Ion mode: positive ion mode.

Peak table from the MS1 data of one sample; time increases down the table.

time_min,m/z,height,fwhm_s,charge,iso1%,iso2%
15.56,582.597,2.6e1,6,-,-,-
15.56,692.692,1.8e1,4,-,-,-
15.56,241.891,1.5e1,8,-,-,-
15.56,244.892,1.5e1,6,-,-,-
15.56,643.595,1.3e1,4,-,-,-
15.56,113.515,7.1e0,4,-,-,-
15.57,690.686,2.3e1,4,-,-,-
15.57,532.498,1.8e1,5,-,-,-
15.57,686.669,1.3e1,4,-,-,-
15.57,301.144,1.0e1,4,-,-,-
15.57,113.964,8.4e0,8,-,-,-
15.58,602.568,2.2e1,6,-,-,-
15.58,638.652,2.0e1,4,-,-,-
15.58,581.583,1.6e1,5,-,-,-
15.58,524.529,3.3e1,14,-,-,-
15.58,927.260,2.1e1,6,-,-,-
15.58,605.586,1.9e1,5,-,-,-
15.58,676.691,1.7e1,6,-,-,-
15.58,514.534,1.3e1,5,-,-,-
15.58,716.216,1.1e1,5,-,-,-
15.58,429.444,6.1e0,3,-,-,-
15.60,142.991,3.0e1,7,-,-,-
15.60,610.641,2.6e1,6,-,-,-
15.60,586.551,2.2e1,2,-,-,-
15.60,509.506,1.6e1,8,-,-,-
15.60,661.658,1.5e1,6,-,-,-
15.60,492.460,1.0e1,4,-,-,-
15.61,596.615,2.8e1,3,-,-,-
15.61,553.554,2.0e1,4,-,-,-
15.61,547.507,1.2e1,8,-,-,-
15.61,158.964,9.1e0,8,-,-,-
15.61,240.905,5.1e0,5,-,-,-
15.62,577.552,2.2e1,7,-,-,-
15.62,546.513,1.9e1,10,-,-,-
15.62,467.438,6.1e0,3,-,-,-
15.63,548.522,3.1e1,4,-,-,-
15.63,534.512,2.5e1,3,-,-,-
15.63,587.542,1.1e1,5,-,-,-
15.63,470.482,1.0e1,5,-,-,-
15.63,527.541,8.1e0,5,-,-,-
